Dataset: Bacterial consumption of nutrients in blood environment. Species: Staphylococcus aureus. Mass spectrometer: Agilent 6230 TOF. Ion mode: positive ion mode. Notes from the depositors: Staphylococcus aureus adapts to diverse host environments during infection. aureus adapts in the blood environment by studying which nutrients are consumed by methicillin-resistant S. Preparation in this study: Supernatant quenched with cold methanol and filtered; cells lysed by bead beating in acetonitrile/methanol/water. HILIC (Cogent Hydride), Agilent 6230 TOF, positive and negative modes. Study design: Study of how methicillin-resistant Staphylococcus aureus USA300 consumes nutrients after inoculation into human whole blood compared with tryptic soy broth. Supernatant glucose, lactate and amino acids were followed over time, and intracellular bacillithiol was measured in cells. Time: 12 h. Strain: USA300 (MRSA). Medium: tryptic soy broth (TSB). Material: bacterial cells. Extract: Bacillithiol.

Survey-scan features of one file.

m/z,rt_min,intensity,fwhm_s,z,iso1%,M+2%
826.220,5.87,6.4e3,14,1,75,-
284.206,5.87,6.4e3,5,-,-,-
657.032,5.87,6.2e3,12,-,-,-
69.044,5.87,6.2e3,23,-,-,-
795.519,5.87,5.7e3,23,-,-,-
372.251,5.87,5.5e3,6,-,-,-
195.129,5.87,5.5e3,6,-,-,-
508.243,5.89,4.9e4,10,1,38,9
90.976,5.89,3.9e4,12,-,-,-
822.555,5.89,3.1e4,9,1,55,20
312.236,5.89,2.4e4,14,-,-,-
132.004,5.89,2.2e4,12,-,-,-
337.179,5.89,1.7e4,5,-,-,-
218.154,5.89,1.4e4,9,-,-,-
626.333,5.89,1.2e4,10,1,44,-
197.056,5.89,1.2e4,8,-,-,-
341.264,5.89,1.0e4,4,-,-,-
121.975,5.89,9.8e3,17,-,-,-
201.138,5.89,9.7e3,12,-,-,-
511.291,5.89,8.8e3,5,-,-,-
116.115,5.89,8.5e3,9,-,-,-
210.116,5.89,8.2e3,13,-,-,-
543.452,5.89,8.1e3,8,-,-,-
210.149,5.89,6.6e3,13,-,-,-
138.991,5.89,6.2e3,11,-,-,-
540.324,5.89,5.7e3,11,-,-,-
142.160,5.90,2.1e4,9,-,-,-
217.112,5.90,1.8e4,25,-,-,-
169.091,5.90,1.7e4,9,-,-,-
182.116,5.90,1.6e4,16,-,-,-
428.238,5.90,1.5e4,9,-,-,-
133.090,5.90,1.5e4,19,-,-,-
163.004,5.90,1.3e4,15,-,-,-
111.049,5.90,1.3e4,17,-,-,-
444.342,5.90,9.4e3,15,-,-,-
116.120,5.90,9.1e3,11,-,-,-
437.244,5.90,8.0e3,13,-,-,-
82.945,5.90,7.7e3,18,-,-,-
715.092,5.90,6.6e3,13,-,-,-
291.017,5.90,6.4e3,5,-,-,-
374.184,5.90,5.9e3,4,-,-,-
667.398,5.90,5.7e3,4,-,-,-
143.075,5.90,5.6e3,9,-,-,-
425.283,5.90,5.5e3,6,-,-,-
150.128,5.92,4.5e4,23,-,-,-
211.074,5.92,4.5e4,9,-,-,-
206.091,5.92,3.1e4,8,-,-,-
304.205,5.92,2.9e4,6,-,-,-
212.179,5.92,2.3e4,8,-,-,-
269.114,5.92,1.5e4,27,-,-,-
229.193,5.92,1.4e4,5,-,-,-
396.268,5.92,1.4e4,6,-,-,-
184.084,5.92,1.2e4,7,-,-,-
263.211,5.92,1.1e4,8,-,-,-
399.237,5.92,1.0e4,23,-,-,-
398.244,5.92,8.9e3,6,-,-,-
257.171,5.92,8.7e3,11,-,-,-
522.331,5.92,8.3e3,6,-,-,-
619.437,5.92,6.9e3,24,-,-,-
333.203,5.92,6.6e3,9,-,-,-
519.277,5.92,6.1e3,6,-,-,-
237.165,5.94,3.2e4,7,-,-,-
527.858,5.94,5.9e3,8,-,-,-
214.185,5.95,4.0e4,9,-,-,-
208.112,5.95,3.2e4,4,-,-,-
225.127,5.95,2.8e4,6,1,22,-
79.990,5.95,2.1e4,20,-,-,-
349.185,5.95,1.5e4,14,-,-,-
490.228,5.95,1.2e4,36,-,-,-
371.128,5.95,1.1e4,12,-,-,-
170.119,5.95,1.0e4,11,-,-,-
538.395,5.95,8.9e3,16,-,-,-
457.346,5.95,7.2e3,11,-,-,-
300.203,5.95,5.9e3,6,-,-,-
559.523,5.97,3.5e4,18,1,40,-
406.336,5.97,2.8e4,15,1,29,-
204.149,5.97,2.4e4,7,-,-,-
537.399,5.97,2.4e4,17,-,-,-
97.008,5.97,1.7e4,20,-,-,-
251.124,5.97,1.4e4,4,-,-,-
759.308,5.97,1.3e4,7,-,-,-
507.228,5.97,1.2e4,22,-,-,-
57.070,5.97,1.0e4,7,-,-,-
300.144,5.97,1.0e4,4,-,-,-
295.153,5.97,1.0e4,10,-,-,-
232.137,5.97,8.0e3,8,-,-,-
408.316,5.97,8.0e3,10,-,-,-
558.333,5.97,7.6e3,5,-,-,-
430.170,5.97,7.4e3,12,-,-,-
403.210,5.97,7.2e3,28,-,-,-
381.214,5.97,7.1e3,6,-,-,-
455.235,5.97,6.9e3,8,-,-,-
454.222,5.97,6.4e3,19,-,-,-
726.460,5.97,6.3e3,4,-,-,-
377.208,5.97,6.1e3,5,-,-,-
302.130,5.97,5.8e3,6,-,-,-
537.540,5.97,5.6e3,4,-,-,-
302.202,5.99,3.4e4,7,-,-,-
407.234,5.99,2.9e4,6,-,-,-
158.098,5.99,2.8e4,8,-,-,-
215.149,5.99,2.4e4,7,-,-,-
580.317,5.99,1.8e4,7,1,41,-
187.117,5.99,1.5e4,4,-,-,-
282.131,5.99,1.3e4,5,-,-,-
562.372,5.99,1.3e4,10,-,-,-
587.553,5.99,1.0e4,16,-,-,-
393.215,5.99,9.8e3,21,-,-,-
769.307,5.99,8.7e3,9,-,-,-
761.358,5.99,7.5e3,4,-,-,-
496.228,5.99,7.4e3,9,-,-,-
565.362,5.99,7.4e3,8,-,-,-
142.121,5.99,6.9e3,8,-,-,-
86.034,5.99,6.7e3,6,-,-,-
674.328,5.99,6.6e3,173,-,-,-
501.381,5.99,6.4e3,170,-,-,-
891.288,5.99,6.4e3,5,-,-,-
685.429,5.99,6.4e3,4,-,-,-
840.593,5.99,6.0e3,9,-,-,-
319.151,5.99,5.9e3,11,-,-,-
958.349,5.99,5.5e3,164,-,-,-
353.128,6.00,4.7e4,10,1,24,23
409.192,6.00,2.7e4,10,-,-,-
211.111,6.00,2.6e4,8,-,-,-
297.066,6.00,2.5e4,10,-,-,-
154.098,6.00,1.4e4,5,-,-,-
86.060,6.00,1.4e4,14,-,-,-
766.517,6.00,1.3e4,10,1,56,-
470.222,6.00,1.3e4,9,-,-,-
824.317,6.00,9.6e3,24,-,-,-
135.054,6.00,8.6e3,10,-,-,-
277.121,6.00,8.3e3,9,-,-,-
471.224,6.00,7.9e3,13,-,-,-
397.228,6.00,7.8e3,4,-,-,-
444.334,6.00,7.8e3,7,-,-,-
466.227,6.00,7.2e3,4,-,-,-
337.151,6.00,6.1e3,5,-,-,-
293.184,6.00,6.1e3,34,-,-,-
273.211,6.02,3.7e4,5,-,-,-
452.208,6.02,2.5e4,9,-,-,-
453.216,6.02,2.0e4,38,-,-,-
570.297,6.02,1.7e4,11,-,-,-
480.394,6.02,1.1e4,9,-,-,-
85.076,6.02,8.8e3,32,-,-,-
298.186,6.02,6.2e3,6,-,-,-
203.142,6.04,3.3e4,11,-,-,-
464.236,6.04,3.2e4,10,-,-,-
172.119,6.04,2.9e4,8,-,-,-
177.143,6.04,1.7e4,7,-,-,-
55.030,6.04,1.5e4,13,-,-,-
220.154,6.04,1.5e4,12,-,-,-
272.147,6.04,1.4e4,6,-,-,-
552.288,6.04,1.1e4,7,-,-,-
199.124,6.04,1.1e4,8,-,-,-
722.504,6.04,9.8e3,8,-,-,-
479.248,6.04,8.4e3,10,-,-,-
436.369,6.04,7.6e3,7,-,-,-
530.304,6.04,7.3e3,5,-,-,-
208.182,6.05,4.9e4,8,-,-,-
195.115,6.05,4.9e4,5,-,-,-
192.124,6.05,3.5e4,12,-,-,-
126.067,6.05,2.7e4,6,-,-,-
478.234,6.05,2.4e4,10,-,-,-
346.231,6.05,1.9e4,10,1,28,-
792.546,6.05,1.9e4,8,1,62,-
216.140,6.05,1.8e4,8,-,-,-
158.047,6.05,1.7e4,7,-,-,-
296.147,6.05,1.5e4,4,-,-,-
666.631,6.05,1.4e4,6,1,46,-
115.051,6.05,1.3e4,5,-,-,-
596.327,6.05,1.0e4,7,-,-,-
269.120,6.05,1.0e4,7,-,-,-
295.214,6.05,7.7e3,40,-,-,-
1008.495,6.05,7.0e3,107,-,-,-
201.143,6.05,6.8e3,5,-,-,-
597.327,6.05,6.5e3,12,-,-,-
71.063,6.05,6.4e3,4,-,-,-
380.247,6.05,6.2e3,6,-,-,-
517.375,6.05,6.1e3,176,-,-,-
780.393,6.05,6.0e3,5,-,-,-
372.251,6.05,5.6e3,8,-,-,-
275.191,6.05,5.5e3,4,-,-,-
189.136,6.07,2.3e4,4,-,-,-
188.146,6.07,1.8e4,7,-,-,-
379.314,6.07,1.8e4,5,-,-,-
338.203,6.07,1.6e4,5,-,-,-
335.140,6.07,1.3e4,4,-,-,-
310.207,6.07,9.3e3,43,-,-,-
224.114,6.07,8.8e3,31,-,-,-
677.341,6.07,5.6e3,354,-,-,-
112.050,6.09,3.1e4,8,-,-,-
206.166,6.09,3.0e4,10,-,-,-
751.261,6.09,2.8e4,6,1,34,-
127.098,6.09,2.5e4,8,-,-,-
246.160,6.09,1.8e4,9,-,-,-
263.021,6.09,1.8e4,9,-,-,-
933.322,6.09,1.8e4,4,-,-,-
445.090,6.09,1.5e4,7,-,-,-
627.156,6.09,1.0e4,5,-,-,-
214.144,6.09,8.2e3,6,-,-,-
265.018,6.09,5.5e3,5,-,-,-
